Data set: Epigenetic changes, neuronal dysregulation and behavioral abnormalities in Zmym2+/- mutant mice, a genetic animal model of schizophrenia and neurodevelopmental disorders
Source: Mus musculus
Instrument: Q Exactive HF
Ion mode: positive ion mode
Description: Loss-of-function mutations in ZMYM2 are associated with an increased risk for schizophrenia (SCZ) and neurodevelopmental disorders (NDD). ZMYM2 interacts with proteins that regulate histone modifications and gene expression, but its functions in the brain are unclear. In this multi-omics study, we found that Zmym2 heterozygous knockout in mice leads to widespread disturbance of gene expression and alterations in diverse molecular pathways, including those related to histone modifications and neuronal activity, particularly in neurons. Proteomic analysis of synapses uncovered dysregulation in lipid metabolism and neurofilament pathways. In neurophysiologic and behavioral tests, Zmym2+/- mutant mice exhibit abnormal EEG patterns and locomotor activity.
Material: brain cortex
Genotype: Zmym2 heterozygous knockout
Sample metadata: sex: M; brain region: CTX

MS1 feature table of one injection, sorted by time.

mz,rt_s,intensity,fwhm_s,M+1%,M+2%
728.603,190,8.1e5,10,48,-
299.233,190,4.8e5,14,-,-
196.170,191,1.1e6,1,-,-
125.091,191,5.6e5,3,-,-
100.076,193,2.1e6,1,-,-
123.092,193,6.2e5,7,-,-
198.185,193,2.0e6,2,-,-
196.170,193,1.2e6,2,-,-
114.066,194,2.9e5,2,-,-
196.155,194,2.4e5,19,-,-
100.076,194,2.4e6,1,-,-
245.077,194,1.9e6,6,-,-
125.071,194,1.0e6,12,-,-
158.027,194,2.9e5,13,-,-
179.128,194,1.2e6,9,9,-
140.107,194,2.8e5,14,-,-
100.076,196,2.3e6,2,-,-
221.121,196,2.4e6,3,-,-
198.185,196,2.1e6,14,-,-
100.076,197,2.5e6,8,-,-
196.170,197,1.2e6,9,-,-
245.077,198,2.1e6,5,-,-
114.066,199,3.3e5,35,-,-
245.077,202,2.2e6,2,11,-
166.098,202,7.7e5,9,-,-
195.088,202,5.2e5,68,-,-
245.077,203,2.3e6,4,-,-
123.092,204,5.9e5,8,-,-
74.096,204,3.2e5,37,-,-
497.132,204,3.9e5,10,-,-
100.076,206,2.2e6,1,-,-
196.170,207,1.2e6,4,-,-
100.076,207,2.4e6,1,-,-
245.077,207,1.1e6,3,-,-
100.076,208,2.3e6,2,-,-
125.071,208,1.1e6,4,-,-
196.170,210,1.1e6,2,-,-
100.076,210,2.3e6,1,-,-
198.185,210,1.8e6,2,-,-
125.071,210,1.1e6,2,-,-
245.077,210,8.9e5,7,-,-
165.112,210,5.1e5,3,-,-
113.035,211,2.9e6,1,-,-
125.091,211,4.8e5,2,-,-
266.104,211,5.1e5,9,-,-
224.157,212,2.6e5,20,-,-
223.154,213,2.3e6,21,-,-
198.185,213,1.9e6,5,-,-
196.170,213,1.1e6,5,-,-
125.071,213,1.1e6,5,-,-
144.066,213,2.7e5,15,-,-
192.069,213,5.4e5,13,8,-
100.076,214,2.4e6,6,-,-
208.064,215,4.0e5,13,-,-
250.988,215,3.8e5,28,-,-
113.035,215,2.7e6,1,-,-
100.076,217,2.3e6,5,-,-
113.035,218,2.2e6,2,-,-
257.222,219,1.1e6,14,-,-
100.076,220,2.2e6,2,-,-
113.035,220,1.9e6,2,-,-
165.112,220,1.4e6,9,-,-
207.124,220,2.4e5,36,-,-
113.035,221,1.5e6,1,-,-
165.112,222,1.4e6,5,-,-
153.041,222,1.5e6,2,-,-
113.035,223,1.5e6,4,-,-
182.139,223,4.0e5,17,-,-
100.076,224,2.3e6,3,-,-
114.092,224,1.0e6,9,-,-
125.071,224,9.8e5,3,-,-
159.051,224,9.1e5,9,-,-
89.060,224,2.9e5,18,-,-
116.046,224,2.6e5,15,-,-
123.092,225,6.1e5,19,-,-
100.076,226,2.0e6,2,-,-
140.107,226,3.0e5,25,-,-
196.170,226,1.0e6,2,-,-
166.098,226,8.2e5,8,-,-
159.051,227,8.0e5,2,-,-
210.115,227,7.2e5,4,-,-
165.112,227,9.7e5,3,-,-
113.035,227,9.7e5,1,-,-
115.051,227,4.7e5,10,-,-
159.051,228,9.2e5,1,-,-
166.098,228,9.0e5,1,-,-
198.185,228,1.8e6,4,-,-
196.170,228,1.0e6,4,-,-
123.092,228,6.0e5,6,-,-
123.056,229,1.5e6,1,-,-
113.035,229,8.4e5,1,-,-
193.088,229,5.4e5,7,-,-
309.151,230,4.7e5,11,-,-
193.088,231,9.9e5,1,-,-
281.196,231,4.0e5,17,-,-
113.035,231,1.1e6,3,-,-
310.147,231,9.4e5,11,10,-
154.044,231,8.1e5,4,-,-
247.092,231,7.6e5,14,-,-
100.076,232,2.3e6,2,-,-
198.185,232,1.7e6,1,-,-
115.050,232,5.5e5,7,-,-
340.047,232,3.8e5,13,-,-
210.114,232,2.2e6,6,8,-
193.088,232,1.2e6,2,-,-
125.071,232,1.1e6,8,-,-
307.135,232,4.3e5,9,-,-
192.092,232,3.3e5,6,10,-
444.056,232,3.1e5,9,-,-
717.060,232,3.0e5,9,-,-
209.138,233,1.0e6,2,-,-
711.069,233,5.0e5,12,-,-
207.102,233,2.6e5,5,-,-
314.088,233,2.4e6,7,5,4
208.099,233,1.1e6,5,-,-
113.035,233,1.1e6,3,-,-
154.038,233,3.3e5,7,-,-
266.104,233,3.0e5,6,-,-
399.346,233,2.8e5,8,-,-
124.053,234,2.9e6,2,-,-
100.076,234,2.4e6,2,-,-
313.091,234,1.1e6,7,7,12
308.132,234,8.8e5,9,-,-
414.121,234,7.1e5,9,-,-
713.066,234,6.0e5,9,-,-
413.125,234,5.8e5,9,-,-
338.050,234,4.3e5,12,-,-
446.054,234,3.0e5,8,-,-
101.040,234,2.4e5,5,-,-
209.118,234,5.5e5,6,-,-
715.063,234,5.0e5,9,-,-
206.102,234,8.4e5,7,-,-
275.106,234,3.3e5,11,-,-
176.055,234,3.0e5,6,-,-
206.066,234,2.4e5,6,-,-
100.076,235,2.3e6,1,-,-
285.083,236,2.7e5,10,-,-
209.138,237,2.7e6,4,-,-
151.097,237,2.5e6,2,-,-
359.254,237,5.6e5,9,-,-
100.076,237,2.2e6,2,-,-
198.185,237,2.0e6,10,-,-
631.122,237,1.0e6,7,-,-
80.049,237,7.5e5,6,-,-
78.034,237,2.9e5,3,-,-
325.248,238,5.1e5,9,-,-
119.061,238,3.7e5,10,-,-
123.443,238,2.5e5,11,-,-
79.042,239,8.0e5,6,-,-
122.670,239,2.5e5,11,-,-
175.023,239,4.9e5,6,-,-
126.091,240,3.9e5,17,-,-
79.042,241,8.4e5,4,-,-
168.123,241,1.9e6,4,-,-
279.137,241,3.1e5,13,-,-
345.238,242,7.6e5,10,-,-
149.074,242,4.4e5,14,-,-
125.071,242,1.3e6,9,-,-
196.170,242,1.3e6,13,-,-
158.081,242,2.0e6,2,-,-
210.142,243,4.0e5,13,-,-
198.185,243,2.0e6,3,-,-
133.086,243,6.7e5,12,-,-
168.123,244,2.1e6,3,-,-
166.098,244,1.1e6,17,-,-
89.060,244,9.1e5,7,-,-
168.123,245,1.9e6,2,-,-
226.165,245,2.4e5,13,-,-
100.076,245,2.4e6,12,-,-
198.185,245,2.0e6,4,-,-
166.098,246,1.4e6,2,-,-
173.079,246,5.1e5,5,-,-
196.155,246,3.1e5,9,-,-
125.071,246,1.7e6,5,-,-
114.066,247,3.6e5,22,-,-
191.049,247,4.9e5,4,-,-
195.088,248,4.2e5,19,-,-
140.107,248,3.6e5,22,-,-
139.050,249,5.8e5,2,-,-
191.049,249,5.6e5,2,-,-
198.185,249,1.9e6,2,-,-
196.170,249,1.2e6,3,-,-
121.040,249,3.4e5,2,-,-
331.222,249,2.7e5,9,20,-
198.185,250,1.9e6,1,-,-
204.087,251,5.5e5,4,-,-
144.066,251,3.5e5,4,-,-
250.093,251,2.3e6,8,12,-
86.060,251,4.9e5,12,-,-
191.049,251,5.3e5,10,-,-
158.027,251,3.4e5,47,-,-
118.086,251,2.9e5,9,-,-
121.040,251,4.7e5,2,-,-
196.170,252,1.2e6,3,-,-
100.076,252,2.4e6,3,-,-
125.071,252,1.9e6,5,-,-
166.098,252,1.5e6,6,-,-
267.180,252,1.4e6,11,15,-
284.207,252,5.7e5,11,14,-
207.124,252,2.8e5,15,11,-
118.065,252,2.5e5,12,-,-
100.076,253,2.5e6,2,-,-
250.093,253,1.6e6,2,-,-
139.050,253,1.4e6,8,-,-
121.040,253,5.1e5,5,9,3
145.170,253,3.0e5,27,-,-
125.071,253,2.0e6,2,8,-
158.027,253,3.5e5,2,-,-
140.107,254,3.6e5,3,-,-
155.082,254,3.1e5,26,-,-
118.065,254,2.6e5,2,-,-
141.999,254,2.4e5,7,-,-
166.098,255,1.6e6,3,9,-
123.058,255,2.6e5,4,-,-
123.054,255,2.6e5,2,-,-
100.076,255,2.4e6,3,-,-
223.988,255,5.3e5,49,-,-
226.069,255,4.3e5,10,11,-
123.092,256,5.5e5,10,-,-
195.123,256,5.4e5,1,-,-
114.092,256,3.1e5,5,-,-
158.045,256,4.3e5,1,-,-
287.233,256,2.7e5,7,-,-
118.065,256,2.6e5,2,-,-
196.170,257,1.2e6,5,-,-
100.076,257,2.5e6,3,-,-
198.185,257,2.1e6,8,-,-
166.098,257,1.5e6,5,-,-
204.087,257,8.1e5,7,11,-
139.050,257,6.9e5,3,-,-
100.076,258,2.5e6,1,-,-
144.066,258,6.1e5,10,-,-
206.102,258,3.2e5,6,-,-
196.126,258,6.1e5,2,-,-
116.034,258,4.3e5,1,-,-
118.065,258,3.2e5,2,-,-
386.277,258,1.3e6,3,-,-
361.273,259,9.8e5,3,25,-
130.050,259,2.8e6,2,-,-
116.034,259,1.3e6,1,-,-
70.029,260,5.3e5,1,-,-
116.034,261,2.5e6,1,-,-
148.060,261,7.9e5,3,-,-
74.024,261,4.6e5,2,-,-
154.061,261,2.8e5,3,-,-
214.011,261,1.5e6,3,-,-
158.027,261,5.5e5,3,-,-
114.092,261,3.1e5,26,-,-
125.071,261,1.1e6,3,-,-
198.185,261,1.9e6,3,-,-
178.060,262,1.6e6,3,-,-
176.051,262,1.1e6,1,-,-
373.085,262,9.0e5,13,-,-
74.024,262,6.6e5,3,-,-
176.049,262,3.1e5,4,-,-
132.077,263,5.1e5,20,-,-
133.086,263,3.8e5,7,-,-
176.042,263,3.2e5,3,-,-
176.047,263,2.5e5,5,-,-
126.092,263,4.7e5,33,9,-
132.102,263,3.1e5,49,-,-
196.126,263,1.5e6,7,-,-
254.033,264,2.0e6,10,8,4
212.149,264,9.2e5,9,-,-
312.004,264,7.1e5,19,-,-
351.103,264,6.5e5,9,-,-
136.062,264,6.0e5,6,-,-
154.061,264,4.8e5,7,-,-
172.061,264,1.9e6,2,-,-
212.053,264,1.7e6,2,-,-
70.029,264,1.1e6,5,-,-
74.024,264,7.8e5,2,-,-
140.107,264,5.1e5,20,10,-
98.024,264,4.1e5,10,-,-
199.189,264,3.1e5,46,-,-
214.011,265,2.4e6,9,-,-
196.170,265,1.2e6,7,-,-
405.022,265,6.1e5,15,17,-
286.103,265,4.6e5,7,14,-
172.061,266,1.9e6,1,-,-
148.060,266,1.7e6,5,-,-
70.029,266,9.9e5,3,-,-
89.060,266,2.4e5,10,-,-
198.041,266,4.9e5,3,-,-
176.068,266,2.6e5,2,-,-
86.060,266,3.2e5,1,-,-
100.076,266,2.6e6,6,-,-
339.289,266,6.6e5,4,-,-
136.049,266,6.0e5,11,-,-
400.020,267,4.3e5,12,-,-
145.170,267,2.6e5,17,-,-
74.024,267,9.6e5,1,-,-
200.042,267,3.8e5,13,-,-
176.060,267,1.4e6,5,19,24
153.066,267,9.4e5,3,5,-
176.061,267,7.6e5,4,-,-
158.048,267,5.6e5,8,-,-
158.050,267,2.5e5,6,-,-
212.053,268,2.6e6,2,-,-
70.029,268,7.9e5,2,-,-
74.024,268,6.1e5,1,-,-
86.060,268,4.4e5,4,-,-
135.048,268,2.1e6,1,-,-
331.259,269,2.8e5,5,-,-
199.041,269,2.5e6,12,-,-
148.060,269,2.0e6,5,-,-
276.014,269,1.4e6,10,-,-
153.066,269,1.1e6,3,8,-
70.029,269,8.7e5,3,-,-
153.041,269,4.4e5,10,-,-
236.022,269,4.2e5,9,-,-
220.082,269,4.2e5,10,-,-
291.988,269,3.3e5,10,-,-
159.042,269,2.6e5,10,-,-
172.061,269,2.9e6,8,7,-
84.044,269,7.8e5,13,-,-
104.071,269,5.8e5,15,-,-
433.052,269,2.6e5,7,-,-
100.076,269,2.6e6,6,-,-
196.170,270,1.2e6,3,-,-
285.083,270,3.9e5,10,-,-
74.024,270,5.5e5,1,-,-
118.086,270,4.4e5,8,-,-
180.033,270,1.0e6,3,-,-
116.035,271,2.1e6,1,-,-
125.071,271,1.4e6,2,-,-
270.191,271,6.3e5,8,-,-
242.063,272,3.3e5,10,-,-
148.061,272,1.9e6,3,7,-
214.011,272,1.7e6,4,-,-
216.085,272,7.9e5,23,-,-
118.065,272,6.5e5,17,12,-
114.066,272,5.4e5,19,5,-
253.164,272,1.3e6,9,-,-
158.027,272,9.2e5,7,-,-
228.027,272,4.9e5,8,9,-
86.060,272,3.5e5,23,-,-
141.000,273,4.4e5,16,-,-
74.024,274,2.6e5,2,-,-
132.077,275,4.4e5,12,-,-
125.071,275,1.3e6,1,-,-
141.000,275,3.7e5,1,12,-
180.033,276,1.9e6,6,6,4
147.076,276,5.7e5,26,-,-
118.065,276,5.3e5,1,-,-
125.071,276,1.5e6,1,-,-
166.098,276,1.1e6,12,-,-
140.107,276,4.1e5,4,-,-
328.233,276,2.7e5,8,20,-
100.076,277,2.3e6,2,-,-
172.061,277,8.3e5,3,-,-
196.170,278,1.1e6,7,-,-
141.001,278,4.2e5,3,-,-
263.074,278,3.8e5,5,-,-
100.076,278,2.4e6,3,-,-
158.027,278,8.8e5,2,-,-
118.065,279,5.7e5,5,-,-
116.071,279,3.4e5,2,-,-
148.060,279,7.6e5,1,-,-
100.076,279,2.2e6,2,-,-
116.071,279,4.0e5,2,-,-
125.071,280,2.1e6,4,-,-
627.534,280,8.5e5,4,-,-
123.092,280,5.2e5,4,-,-
139.050,280,3.0e5,2,-,-
123.056,280,2.3e6,3,-,-
628.538,281,4.2e5,4,24,-
134.045,281,1.8e6,3,-,-
190.071,281,6.9e5,3,-,-
130.050,281,6.7e5,11,-,-
100.076,282,2.3e6,2,-,-
198.185,282,1.9e6,6,-,-
599.504,282,1.2e6,3,42,10
158.027,282,9.6e5,16,-,-
788.543,282,9.5e5,3,42,14
118.065,282,5.8e5,2,-,-
141.000,282,4.4e5,14,-,-
793.498,282,2.6e5,4,48,-
114.066,282,4.3e5,2,-,-
198.037,283,1.8e6,3,-,-
148.060,283,4.2e5,3,-,-
100.076,284,2.3e6,4,-,-
125.071,284,2.2e6,4,7,-
148.061,284,4.1e5,1,-,-
344.261,284,3.1e5,6,22,-
139.050,284,1.5e6,8,-,-
603.535,284,2.7e5,4,36,-
140.107,284,4.5e5,7,-,-
118.065,285,5.7e5,29,-,-
377.145,285,7.0e5,8,17,-
114.066,285,5.3e5,4,-,-
766.558,286,2.1e6,3,45,12
749.532,286,6.3e5,4,47,11
771.514,286,5.4e5,6,45,11
140.107,286,4.2e5,3,-,-
158.045,288,7.8e5,6,-,-
551.504,288,2.6e5,3,-,-
123.056,288,2.3e6,7,-,-
100.076,289,2.2e6,1,-,-
125.071,289,2.3e6,4,-,-
